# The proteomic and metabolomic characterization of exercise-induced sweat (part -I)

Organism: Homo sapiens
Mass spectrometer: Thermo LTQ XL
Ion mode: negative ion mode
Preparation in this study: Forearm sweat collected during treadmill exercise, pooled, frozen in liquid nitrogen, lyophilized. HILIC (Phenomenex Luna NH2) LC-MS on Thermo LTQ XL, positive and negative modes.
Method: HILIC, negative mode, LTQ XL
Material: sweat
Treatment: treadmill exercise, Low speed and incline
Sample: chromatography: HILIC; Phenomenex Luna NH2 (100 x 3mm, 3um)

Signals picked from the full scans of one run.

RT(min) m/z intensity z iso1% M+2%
2.61 167.021 1.1e5 - - -
2.63 186.796 2.5e4 - - -
2.64 193.055 2.6e4 - - -
2.65 247.041 2.9e4 - - -
2.76 186.809 3.4e4 - - -
2.77 193.054 3.4e4 - - -
2.80 257.070 6.6e4 - - -
2.80 186.804 3.0e4 - - -
2.84 247.041 7.9e4 - - -
2.85 186.797 3.7e4 - - -
2.88 129.056 3.5e4 - - -
2.89 196.023 7.5e4 - - -
2.90 340.107 9.8e4 - - -
2.90 133.015 3.7e4 - - -
2.92 258.082 1.8e5 - - -
2.93 130.040 2.4e5 - - -
2.93 175.045 1.2e5 - - -
2.93 134.050 7.1e4 - - -
2.93 257.079 1.6e6 - - -
2.93 279.060 1.9e5 - - -
2.94 128.036 3.8e7 1 5 -
2.94 174.041 1.6e6 - - -
2.95 164.012 9.7e4 - - -
2.96 340.108 8.4e4 - - -
2.97 128.058 8.7e4 - - -
2.98 128.048 2.3e5 - - -
2.99 128.065 4.8e4 - - -
3.00 186.827 3.5e4 - - -
3.00 133.015 3.7e4 - - -
3.02 100.961 4.9e4 - - -
3.07 229.083 8.6e4 - - -
3.07 133.015 2.5e4 - - -
3.10 249.038 4.1e4 - - -
3.11 247.042 8.5e4 - - -
3.17 144.993 2.4e4 - - -
3.21 137.010 2.5e4 - - -
3.23 128.960 4.0e4 - - -
3.25 121.030 3.0e4 - - -
3.26 186.806 2.8e4 - - -
3.28 129.056 4.7e4 - - -
3.29 128.960 3.6e4 - - -
3.31 121.030 2.4e4 - - -
3.35 121.030 2.7e4 - - -
3.38 128.960 3.8e4 - - -
3.43 247.042 5.8e4 - - -
3.44 193.054 6.6e4 - - -
3.46 186.804 3.8e4 - - -
3.46 154.058 7.8e4 - - -
3.48 211.065 2.6e4 - - -
3.49 249.038 2.6e4 - - -
3.51 174.041 3.0e4 - - -
3.52 128.960 3.4e4 - - -
3.52 186.802 3.3e4 - - -
3.56 128.960 3.1e4 - - -
3.58 121.030 2.3e4 - - -
3.58 129.039 3.6e4 - - -
3.60 137.010 2.6e4 - - -
3.63 186.803 3.6e4 - - -
3.69 247.042 6.4e4 - - -
3.70 249.037 3.1e4 - - -
3.71 186.807 2.9e4 - - -
3.72 211.065 3.8e4 - - -
3.72 186.820 3.1e4 - - -
3.72 186.797 3.0e4 - - -
3.74 257.070 1.4e5 - - -
3.75 193.054 7.3e4 - - -
3.78 129.039 2.5e4 - - -
3.88 186.812 3.5e4 - - -
3.89 137.010 3.6e4 - - -
3.93 129.056 4.0e4 - - -
3.94 382.844 2.7e4 - - -
3.95 298.881 7.0e4 - - -
3.96 215.068 8.7e4 - - -
3.99 212.922 5.3e5 - - -
4.00 128.960 5.4e6 1 2 8
4.02 296.883 2.8e5 - - -
4.03 214.919 7.9e4 - - -
4.04 380.844 1.1e5 - - -
4.05 213.925 3.1e4 - - -
4.06 172.986 4.5e4 - - -
4.07 118.931 3.0e4 - - -
4.16 172.986 3.0e4 - - -
4.16 186.810 2.4e4 - - -
4.19 129.056 3.7e4 - - -
4.19 186.796 2.7e4 - - -
4.26 257.071 3.7e4 - - -
4.29 274.056 7.8e4 - - -
4.29 264.028 5.2e4 - - -
4.30 121.030 2.7e4 - - -
4.36 257.071 3.0e4 - - -
4.43 129.964 3.0e4 - - -
4.43 186.804 2.8e4 - - -
4.45 121.030 2.4e4 - - -
4.48 137.036 5.3e4 - - -
4.48 186.825 2.4e4 - - -
4.49 166.015 2.5e4 - - -
4.50 274.056 3.4e4 - - -
4.52 121.030 2.5e4 - - -
4.53 257.071 3.0e4 - - -
4.54 129.963 2.6e4 - - -
4.55 186.799 2.6e4 - - -
4.64 121.030 2.5e4 - - -
4.67 129.056 3.1e4 - - -
4.68 196.948 4.3e4 - - -
4.68 186.813 3.3e4 - - -
4.69 264.936 3.5e4 - - -
4.70 121.031 2.6e4 - - -
4.71 102.958 2.9e4 - - -
4.72 129.056 2.9e4 - - -
4.73 452.923 1.4e5 - - -
4.73 157.012 8.4e4 - - -
4.74 112.986 1.1e7 1 2 1
4.76 248.961 9.8e5 1 6 -
4.76 316.949 5.1e5 - - -
4.76 384.936 2.4e5 - - -
4.76 180.974 1.6e6 - - -
4.76 520.912 8.3e4 - - -
4.77 186.810 3.4e4 - - -
4.79 186.803 4.5e4 - - -
4.80 181.977 6.6e4 - - -
4.80 102.957 3.4e4 - - -
4.84 249.964 5.2e4 - - -
4.87 129.056 3.4e4 - - -
4.92 384.935 3.9e4 - - -
4.93 452.924 2.8e4 - - -
4.96 121.030 2.6e4 - - -
5.00 128.960 1.8e5 - - -
5.02 186.800 2.9e4 - - -
5.06 137.036 3.2e4 - - -
5.12 186.821 2.4e4 - - -
5.13 186.798 2.7e4 - - -
5.17 121.030 3.1e4 - - -
5.20 166.015 2.6e4 - - -
5.20 248.960 2.5e4 - - -
5.26 186.039 5.2e4 - - -
5.27 137.036 3.4e4 - - -
5.28 113.989 2.8e4 - - -
5.32 193.054 2.5e4 - - -
5.33 137.036 3.9e4 - - -
5.33 186.817 3.3e4 - - -
5.36 121.030 3.1e4 - - -
5.38 137.037 3.6e4 - - -
5.39 186.039 2.6e4 - - -
5.41 186.802 2.6e4 - - -
5.47 180.973 4.2e4 - - -
5.47 100.961 3.0e4 - - -
5.48 186.039 4.3e4 - - -
5.48 119.054 2.3e4 - - -
5.49 166.015 3.2e4 - - -
5.49 123.062 1.6e5 - - -
5.49 211.065 3.4e4 - - -
5.50 257.070 2.0e5 - - -
5.50 193.054 1.1e5 - - -
5.50 195.049 3.6e4 - - -
5.50 259.066 3.2e4 - - -
5.51 118.051 4.7e5 - - -
5.52 186.804 3.6e4 - - -
5.54 137.036 3.4e4 - - -
5.59 186.788 2.5e4 - - -
5.63 186.807 2.9e4 - - -
5.65 129.056 4.1e4 - - -
5.65 121.030 3.5e4 - - -
5.71 166.015 2.7e4 - - -
5.77 257.070 4.2e4 - - -
5.80 172.023 1.5e5 - - -
5.80 186.798 2.7e4 - - -
5.81 231.060 7.3e4 - - -
5.81 113.036 2.9e4 - - -
5.82 150.041 9.2e4 - - -
5.82 131.047 3.5e5 - - -
5.85 186.800 2.8e4 - - -
5.85 104.036 6.2e6 1 3 -
5.85 108.043 3.7e5 - - -
5.85 145.063 5.2e4 - - -
5.86 166.015 2.6e4 - - -
5.87 137.036 3.3e4 - - -
5.90 166.016 2.5e4 - - -
5.92 131.047 2.9e4 - - -
5.93 140.987 3.1e4 - - -
5.95 195.050 2.8e4 - - -
5.95 257.071 5.7e4 - - -
5.95 193.054 3.7e4 - - -
5.95 121.030 3.6e4 - - -
6.01 186.808 3.0e4 - - -
6.06 186.804 3.2e4 - - -
6.06 166.015 2.5e4 - - -
6.09 265.095 7.3e4 - - -
6.11 186.797 2.5e4 - - -
6.14 166.015 2.4e4 - - -
6.20 100.961 2.4e4 - - -
6.24 186.801 2.4e4 - - -
6.26 186.807 3.1e4 - - -
6.33 174.089 3.2e6 1 6 -
6.33 349.185 2.4e5 1 21 -
6.33 131.083 2.1e5 - - -
6.33 220.094 1.8e5 - - -
6.33 123.062 2.8e4 - - -
6.34 242.076 5.2e4 - - -
6.37 145.062 5.1e4 - - -
6.38 186.806 2.6e4 - - -
